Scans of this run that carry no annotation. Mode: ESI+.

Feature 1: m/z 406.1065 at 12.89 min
strong (>30%): 406.1041
medium (5-30%): 281.0964 287.0615 288.0724 314.0781 315.0734 353.2458
weak (<5%): 300.0883 307.2280 319.0314 320.0560 325.2625 328.0815 346.0540 347.0407 371.2575 389.2360 404.1626

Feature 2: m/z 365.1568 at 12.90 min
strong (>30%): 118.0618 130.0652 145.0765 170.0561 256.0966 257.1082
medium (5-30%): 96.0352 105.0680 117.0641 131.0605 144.0869 146.0607 171.0532 173.0655 255.0908 258.0965 302.1328 317.1111

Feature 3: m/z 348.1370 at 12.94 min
strong (>30%): 115.0503 118.0597 130.0628 131.0552 145.0766 170.0597 173.0735 256.0887 257.1164 258.1043 303.1122
medium (5-30%): 105.0681 119.0629 171.0744 255.1025 285.1183 302.1114 329.1383

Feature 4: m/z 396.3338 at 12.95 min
strong (>30%): 394.3083
medium (5-30%): 98.0914
weak (<5%): 126.1279 379.2835 380.2856 381.2853

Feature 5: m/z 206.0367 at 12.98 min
strong (>30%): 111.9816 121.0244
medium (5-30%): 86.0148 93.0322 102.0488 103.0430 104.0402 105.0695 106.0468 107.0737 111.0467 120.0710 122.0252 129.0701 130.0186 146.0549
weak (<5%): 109.0617 131.0880

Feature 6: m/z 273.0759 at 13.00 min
strong (>30%): 91.0499 92.0562 105.0600 107.0900 108.0056 109.0047 115.0527 116.0480 123.0153 124.0248 134.0518 136.0640 184.0869 214.8229 258.9900 259.1013 268.9995 271.0609

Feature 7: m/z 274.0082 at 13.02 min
strong (>30%): 91.0469 95.0393 98.0058 108.0348 109.0069 110.0175 111.0187 123.0334 124.0208 131.0587 136.0188 156.0006 182.9720 255.0474 256.9986 258.1200 258.9860 272.1313

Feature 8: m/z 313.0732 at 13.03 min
strong (>30%): 313.0743
medium (5-30%): 267.0583 269.0385 274.0004 285.0724 298.0461 299.0442
weak (<5%): 116.0662 123.0109 128.0605 268.0699 270.0469 274.9893 283.0668 286.0768 295.1331 297.0505 297.1349

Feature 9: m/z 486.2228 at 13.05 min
strong (>30%): 397.1761 468.1801
medium (5-30%): 91.0500 291.1245 296.1328 304.1146 307.1292 309.1163 312.1259 341.1637 381.1774 382.1731 394.1400 398.1852 399.1830 469.1761 470.1967 484.1931

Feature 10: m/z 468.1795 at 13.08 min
strong (>30%): 322.1133 330.9933 334.1266 347.1671 425.1857 466.0465 466.1936
medium (5-30%): 143.0642 260.1136 271.0203 305.0054 311.0997 321.1035 335.1216 376.1295 404.0219 412.2818 452.2523

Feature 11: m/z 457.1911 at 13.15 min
strong (>30%): 130.0635 132.0402 284.1402 410.3124 455.3070
medium (5-30%): 276.1055 281.1256 282.1008 283.1559 285.1490 296.1570 311.1260 322.1731 330.0722 342.2918 379.2180 438.1768 455.1791

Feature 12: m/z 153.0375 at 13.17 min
strong (>30%): 91.0493 94.0337 107.0463 107.9949 109.0015 137.0067
medium (5-30%): 94.9838 110.0608 134.0572 137.9698

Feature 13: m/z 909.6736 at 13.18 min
strong (>30%): 398.3427 399.3440 400.3469
weak (<5%): 399.1603 401.3503

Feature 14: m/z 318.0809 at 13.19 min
strong (>30%): 91.0481 107.0492 120.0536 137.0014 138.0149 153.0400
medium (5-30%): 119.0450 121.0636 125.0028 139.0190 154.0349 164.0758 256.0808 273.0910 290.0881 291.0859 301.1539
weak (<5%): 155.0352

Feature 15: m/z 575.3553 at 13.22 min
strong (>30%): 110.0640 559.3320
medium (5-30%): 107.0631 122.0730 123.0818 124.0849 236.1395 277.2173 281.1057 283.1226 284.1432 287.1307 306.1290 354.1483 478.3519 558.2836 560.3217 573.2261

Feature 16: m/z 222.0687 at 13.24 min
strong (>30%): 117.0544 130.0639
medium (5-30%): 89.0350 92.0515 94.0637 102.0465 103.0479 104.0536 106.0541 107.0430 110.0271 120.0455 128.0470 131.0727 132.0844 146.0895 157.0589 176.0763

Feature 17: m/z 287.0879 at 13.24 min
strong (>30%): 96.0278 105.0601 108.0243 108.0617 113.1058 130.0665 143.0820 156.0870 259.0783 261.1263 269.0622 271.0770 272.1146
medium (5-30%): 120.0440 121.0221 125.0819 257.1063 285.1370

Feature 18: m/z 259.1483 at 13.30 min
strong (>30%): 91.0528 93.0577 94.0596 99.0321 107.0782 109.0722 116.0383 122.0746 132.0644 133.0736 257.1198
medium (5-30%): 96.1243 98.0589 115.0732 134.0745 142.0716

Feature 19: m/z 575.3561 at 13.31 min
strong (>30%): 110.0670 559.3353
medium (5-30%): 122.0726 123.0731 124.0835 277.2141 281.1061 282.1196 283.1223 560.3452
weak (<5%): 97.0208 105.0729 107.0785 144.0533 278.2134 558.2430 561.2996 573.2131

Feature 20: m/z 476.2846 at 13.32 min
strong (>30%): 378.3157 396.3241 476.2836
medium (5-30%): 379.3193 380.3194 397.3264 442.3330 460.3422 461.3514 474.2586
weak (<5%): 273.0953 335.2375 351.1551 361.0928 396.4568 424.3122 430.1865 443.3429

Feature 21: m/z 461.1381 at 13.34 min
strong (>30%): 311.0929 329.0989
medium (5-30%): 121.0646 282.1110 285.0852 302.0938 312.1030 313.0996 330.1028 444.1592 446.3380 459.2021
weak (<5%): 91.0473 273.0762 281.0302 288.0840 289.1021 408.2411

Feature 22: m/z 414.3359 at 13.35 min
strong (>30%): 414.3361
medium (5-30%): 98.0932 412.3194
weak (<5%): 269.2263 271.0883 310.1306 360.2663 370.1367 377.2671 378.1677 380.3061 396.1871 396.3152 398.1158 399.1140 400.1775 412.1614 412.4749

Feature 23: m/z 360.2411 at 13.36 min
strong (>30%): 96.0413 105.0439 130.0586 257.9917 269.0897 289.1592 294.1965 295.2029 324.2312 343.1364 343.2526 344.1606 358.1442
medium (5-30%): 103.0613 257.1110 297.1099 300.1182 325.0900

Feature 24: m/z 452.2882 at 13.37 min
strong (>30%): 294.2033 342.2267 360.2356
medium (5-30%): 96.0391 109.0242 126.0514 144.0653 264.1934 282.2070 295.2077 324.2160 343.2317 361.2408
weak (<5%): 97.0296 98.0481 276.1986 283.2154 325.2197

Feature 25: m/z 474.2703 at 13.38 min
strong (>30%): 378.3109 474.2667
medium (5-30%): 285.1107 349.1368 396.3275
weak (<5%): 133.0782 144.0412 273.1429 301.1651 309.0939 310.1155 313.0845 319.0365 326.1714 361.0918 397.1535 459.1922 472.1946

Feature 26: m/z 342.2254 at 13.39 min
strong (>30%): 91.0465 103.0525 105.0306 144.0627 281.1098 289.1731 292.1043 295.0695 297.0903 299.0985 307.3006 315.0889 323.1980 324.1017 325.2497 326.0968 326.1754 340.1548

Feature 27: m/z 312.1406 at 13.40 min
strong (>30%): 91.0483 100.0647 110.0548 115.0504 130.0722 265.0974 266.0741 268.1568 280.0932 284.1625 285.1022 292.1216 293.1594 295.1666 296.0631 299.0485 310.1357 310.2332

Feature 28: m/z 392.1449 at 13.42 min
strong (>30%): 271.0846 291.0937 344.1397 392.1457
medium (5-30%): 121.0290 243.0931 256.1007 272.1036 273.1040 274.0980 275.0649 292.0953 316.1373 317.1365 345.1447 356.2003 357.1972 374.1937

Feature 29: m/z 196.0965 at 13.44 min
strong (>30%): 89.0317 98.0550 111.0694 115.0514 116.0481 143.0587
medium (5-30%): 91.0485 97.0620 102.0509 107.0542 114.0458 117.0543 119.0582 128.0496 137.0655 140.0500 144.0695 181.0845

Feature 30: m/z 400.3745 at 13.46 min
strong (>30%): 398.3424
medium (5-30%): 98.0917
weak (<5%): 99.0925 126.1277 398.1657

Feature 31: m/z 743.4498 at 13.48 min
strong (>30%): 383.3354 384.3428 401.3360 402.3464
medium (5-30%): 97.0257 145.0534 273.2218 325.1147 365.3202 392.1598 393.1604 428.2477 471.1049 509.3440 545.3763 546.3962 741.4172 741.6390

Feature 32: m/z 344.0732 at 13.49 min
strong (>30%): 284.0447
medium (5-30%): 91.0516 111.9834 121.0296 129.9939 254.0928 270.0958 272.0537 273.0431 274.0515 275.1957 285.0437 299.0892 314.0947 326.0793 327.0805 342.0991 342.2293

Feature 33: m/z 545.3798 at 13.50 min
strong (>30%): 257.1305 265.0875 276.0653 279.1152 292.1260 293.1707 302.1361 326.1331 352.1266 379.0951 383.3345 386.0887 409.1047 411.2806 464.2678 527.2909 543.2324 543.3711

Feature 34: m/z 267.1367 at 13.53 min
strong (>30%): 104.0470
medium (5-30%): 91.0533 93.0531 94.0513 103.0535 105.0442 106.0815 111.0349 111.1231 117.0614 123.0522 130.0638 131.0647 132.0722 147.0551 191.0925 265.0765 265.1417

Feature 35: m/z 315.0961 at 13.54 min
strong (>30%): 281.0504 282.0447 285.0350 300.0697
medium (5-30%): 111.0145 117.0572 118.0332 138.9955 253.0489 256.1096 267.0233 268.1024 271.1295 283.0547 286.0360 298.0589 299.1631 313.0849

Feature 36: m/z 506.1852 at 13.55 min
strong (>30%): 100.0716 121.0629 138.0876 293.2857 294.0663 295.1067 325.0948 326.0846 327.0860 328.2374 350.1197 351.0979 358.0797 376.1698 380.1493 460.1559 504.3449 506.1776

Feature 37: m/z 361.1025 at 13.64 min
strong (>30%): 287.0857 298.0927 332.1006 342.0880 361.1036
medium (5-30%): 105.0320 259.0830 268.0809 269.0769 271.0939 274.0712 275.0857 286.0833 288.0886 296.0760 314.0920 333.1071 343.1005

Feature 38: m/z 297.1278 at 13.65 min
strong (>30%): 91.0516 103.0481 106.0755 107.0649 110.0821 118.0556 120.0792 132.0537 144.0484 251.1057 253.1228 262.2388 267.0814 268.1594 269.1380 271.1169 278.1518 295.0702

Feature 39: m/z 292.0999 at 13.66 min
strong (>30%): 274.0862 292.0971
medium (5-30%): 103.0491 115.0524 121.0273 275.0914
weak (<5%): 118.0694 122.0319 128.0504 129.0483 131.0543 146.0621 147.0374 246.0910 247.0994 264.0970 273.0889 276.0930

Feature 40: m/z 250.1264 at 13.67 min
strong (>30%): 107.0322 109.0510 134.0462
medium (5-30%): 106.0377 108.0413 119.0283 150.0088 182.0509
weak (<5%): 91.0432 103.0546 105.0305 110.0917 117.0518 125.0151 135.0513 141.9975 151.0085 194.0671

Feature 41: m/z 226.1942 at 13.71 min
strong (>30%): 91.0489 94.0326 95.0782 96.0717 103.0521 105.0770 107.0782 109.1061 115.0509
medium (5-30%): 96.0124 97.0819 98.0028 118.0586 123.1194 124.1239 130.0413 147.1197 148.0960

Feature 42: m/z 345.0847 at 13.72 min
strong (>30%): 123.0770
medium (5-30%): 108.0558 116.0456 144.0484 256.0910 266.1184 272.2181 291.1961 293.1991 297.1292 298.1077 311.1969 312.1454
weak (<5%): 107.0761 267.1296 271.0668 275.1976 343.2144

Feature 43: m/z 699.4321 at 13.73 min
strong (>30%): 401.2419 699.4290
medium (5-30%): 102.0869 292.0949 299.1960 402.2475 499.3107
weak (<5%): 100.0358 283.1271 293.0957 300.1906 315.1617 400.3487 409.0793 506.1813 680.2313 681.3692 697.2927

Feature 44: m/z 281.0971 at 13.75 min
strong (>30%): 281.0933
medium (5-30%): 91.0455 95.0218 103.0468 106.0582 107.0856 114.0219 117.0560 121.0401 129.0558 131.0437 132.0507 147.0847 253.1104 263.0784 264.0966 276.0901 279.1080

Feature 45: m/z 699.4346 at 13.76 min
strong (>30%): 401.2384 699.4276
medium (5-30%): 100.0336 102.0876 299.1920 400.3552 402.2434 499.3129
weak (<5%): 292.1016 300.2026 365.1279 366.0817 384.1363 393.2123 410.1296 427.2405 500.3250 501.3238

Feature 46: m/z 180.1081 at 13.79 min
strong (>30%): 96.0380 106.0618 110.0561 120.0451 146.0613 164.0625
medium (5-30%): 91.0537 94.0606 95.0590 97.0499 108.0529 109.0714 117.0623 118.0644 134.0584 136.0664 138.0394 140.0736

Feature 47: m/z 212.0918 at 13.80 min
strong (>30%): 113.0342 140.0498
medium (5-30%): 98.0581 114.0301 114.0835 115.0542 116.0593 141.0517 167.0687 168.1219
weak (<5%): 94.9907 100.0688 107.0620 117.0582 118.0627 131.0544 154.0661 193.0590

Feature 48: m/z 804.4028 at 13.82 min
strong (>30%): 96.0792 102.0841 303.0773 312.1649 325.1039 351.1371 356.1506 365.1172 401.2310 412.1223 468.1959 585.3534 632.2988 712.4171 713.3690 756.3829 757.3901 758.4164

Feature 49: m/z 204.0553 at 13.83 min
strong (>30%): 95.0718 97.0410 97.9927 99.0344 103.0516 105.0588 106.0472 107.0836 108.0502 115.0629 116.0543 117.0714 130.0600 134.0642 142.0631 143.0726 144.0839 160.0146

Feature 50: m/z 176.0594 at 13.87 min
strong (>30%): 89.0389 102.0807 103.0633 115.0479 116.0489 117.0531 120.0693 132.0760 160.0197
medium (5-30%): 94.0596 105.0629 109.0253 109.1044 113.0785

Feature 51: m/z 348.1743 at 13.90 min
strong (>30%): 130.0648
medium (5-30%): 103.0504 105.0756 128.0565 131.0689 259.1186 271.0879 273.1007 283.0614 291.0296 295.1939 296.1960 300.1206 301.1036 302.1103 303.1282 331.1542 346.1440

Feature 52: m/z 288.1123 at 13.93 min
strong (>30%): 116.0459 288.1165
medium (5-30%): 89.0332 113.0255 117.0551 121.0650 130.0356 143.0598 144.0440 161.0648 268.0997 271.0851
weak (<5%): 91.0524 98.0005 102.0332 103.0473 105.0689 133.0997

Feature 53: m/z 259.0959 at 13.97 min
strong (>30%): 114.0343 118.0667 142.0343
medium (5-30%): 91.0432 96.0410 99.9479 101.0448 103.0547 104.0373 113.0936 114.0990 117.0564 121.0783 128.0429 130.0680 162.0316 249.1251 257.2026

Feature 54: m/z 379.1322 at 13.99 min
strong (>30%): 96.0407 294.2073 315.1110 324.2122 342.2201 359.1913 360.2354
medium (5-30%): 115.0469 142.0639 143.0764 144.0733 295.2055 303.1076 316.1211 341.1588 343.2206 361.2450 377.1624

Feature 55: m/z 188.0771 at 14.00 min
strong (>30%): 115.0512 116.0589 130.0804
medium (5-30%): 89.0314 92.0479 93.0620 97.9994 102.0447 119.0713 119.9415 129.0543 132.0847 138.0402 141.9916 142.0528 143.0903 160.0259 170.0462

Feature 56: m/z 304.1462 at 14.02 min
strong (>30%): 130.0626
medium (5-30%): 103.0485 115.0517 116.0470 117.0562 128.0456 131.0675 132.0759 142.0656 143.0657
weak (<5%): 105.0645 129.0551 170.0643 257.1068 259.1118 287.0805 288.0685 302.1297

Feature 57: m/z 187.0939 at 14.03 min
strong (>30%): 115.0522 117.0571
medium (5-30%): 91.0409 95.0693 99.0235 102.0501 104.0493 105.0621 113.0216 116.0404 119.9535 129.0518 130.1419 132.0667 138.0423 144.0577 145.1346 146.0793

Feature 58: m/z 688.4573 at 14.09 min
strong (>30%): 688.4489
weak (<5%): 268.1317 304.1556 305.1339 338.2076 339.1492 348.0640 349.1285 373.1400 373.2320 375.1414 376.1468 384.1736 385.0684 398.3395 513.3682 613.4025 686.1808

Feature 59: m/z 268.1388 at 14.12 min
strong (>30%): 103.0508
medium (5-30%): 91.0480 104.0543 121.0627 131.0481 268.1423
weak (<5%): 92.0471 93.0597 102.0434 122.0664 132.0479

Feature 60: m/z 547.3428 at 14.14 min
strong (>30%): 415.2979 547.3360
medium (5-30%): 147.0874 273.1068 342.2463 412.1079 416.2981 545.3299
weak (<5%): 131.0557 285.1050 290.1038 305.1703 314.1164 319.0944 357.0510 417.3107 461.1761 527.2818

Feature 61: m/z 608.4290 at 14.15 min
strong (>30%): 314.0863 413.3066 509.3976 608.4277
medium (5-30%): 102.0832 281.1144 296.1336 328.1784 414.3061 455.3630 473.3728 491.3896 510.4048 555.3910 572.4067 573.3929 590.4147 591.3091

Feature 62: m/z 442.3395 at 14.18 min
strong (>30%): 117.0949 425.3085
medium (5-30%): 98.0861 263.1368 296.1032 301.0974 323.1135 327.0952 358.1239 367.2671 368.1659 369.1274 369.2329 387.2432 397.1124 426.1558 426.3017 440.2592

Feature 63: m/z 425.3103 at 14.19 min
strong (>30%): 107.0764 258.1160 262.0952 273.0973 315.0922 320.1277 352.2305 353.2536 354.2470 360.2245 372.2592 373.2517 406.2773 406.3423 407.0861 408.1830 409.2202 423.1489

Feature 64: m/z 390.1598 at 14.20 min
strong (>30%): 273.1022 390.1639
medium (5-30%): 128.0508 129.0561 130.0583 274.1070 301.0893 317.2073 329.1133 330.1462 337.2241 344.1393 353.2423 355.2592 371.2512 372.2594 388.1454 388.2691

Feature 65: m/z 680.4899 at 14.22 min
strong (>30%): 509.3963 510.3960 680.4848
medium (5-30%): 100.0360 102.0880 491.3819 511.3975
weak (<5%): 112.0356 277.0396 319.2390 335.2299 337.2471 455.3645 473.3655 492.3802 591.4124 662.4705 663.4748

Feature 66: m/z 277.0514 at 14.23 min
strong (>30%): 96.0039 118.0606 120.0015 147.0139
medium (5-30%): 88.0114 97.9889 103.0379 104.0255 117.0524 121.0015 128.0511 129.0471 130.0673 145.9996 149.0227 175.0139 190.0349 191.0403

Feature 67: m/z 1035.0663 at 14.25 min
strong (>30%): 434.2346
medium (5-30%): 323.1717 338.1349 435.2494 451.2321 466.3604 469.2137 553.3052 572.2626 598.2801 685.3785 686.3724 697.3641 825.4159 856.9504 938.5131 939.5094 1035.0531

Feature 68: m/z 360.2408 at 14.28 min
strong (>30%): 96.0480 105.0403 123.0798 130.0614 294.1971 315.0986 325.1437 331.1123 358.1374
medium (5-30%): 256.1017 276.1964 280.1418 281.1221 295.1024 298.0961 300.1632 340.1329 345.0851

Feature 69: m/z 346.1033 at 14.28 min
strong (>30%): 302.0751 346.1021
medium (5-30%): 270.1040 298.0988 303.0824 330.0701 331.0788
weak (<5%): 95.0806 117.0507 269.0956 271.1136 285.0859 297.0915 299.0995 304.0745 329.0814 332.0799 344.1595

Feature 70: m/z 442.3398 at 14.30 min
strong (>30%): 117.0858 425.3081
medium (5-30%): 105.0643 263.1614 280.1048 291.1944 298.0984 299.1255 309.2340 312.0941 313.0985 367.1507 397.0965 425.1097 426.1338 426.3281 440.1835 440.2971

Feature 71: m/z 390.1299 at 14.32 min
strong (>30%): 390.1277
medium (5-30%): 298.0980 302.0746 303.0757 330.0690 331.0760
weak (<5%): 270.1032 284.1127 296.1170 297.0984 299.1026 311.1019 312.1133 314.0818 332.0829 344.0931 345.0909 375.1028

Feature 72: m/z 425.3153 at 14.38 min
strong (>30%): 337.2502 354.2799 355.2809 372.2911
medium (5-30%): 277.0970 319.2442 335.2288 338.2538 371.2600 373.2940 379.1066 380.1186 381.1122 389.2534 390.2974 407.1469 408.3070 423.2919

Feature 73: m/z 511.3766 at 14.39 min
strong (>30%): 412.2849 430.2970
medium (5-30%): 292.1082 298.0977 334.1575 337.2606 338.2443 354.2640 361.1561 372.2899 374.2074 378.1057 386.1498 413.2855 431.2854 466.3257 509.1975 509.3722

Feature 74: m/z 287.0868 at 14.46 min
strong (>30%): 93.0605 98.9883 101.0006 105.0585 114.0253 115.0537 122.0519 126.0407 271.0843 285.1508
medium (5-30%): 113.0268 117.0589 144.0541 256.1111 258.0939 262.1516 270.1920 274.0803

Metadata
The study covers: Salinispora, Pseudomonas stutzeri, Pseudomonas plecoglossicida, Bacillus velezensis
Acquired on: micrOTOF-Q II
Preparation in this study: Cultivation in A1 liquid medium, ethyl acetate extraction, LC-MS on micrOTOF-Q II.
Medium: A1 liquid medium
Material: culture extract
Extract: ethyl acetate
Data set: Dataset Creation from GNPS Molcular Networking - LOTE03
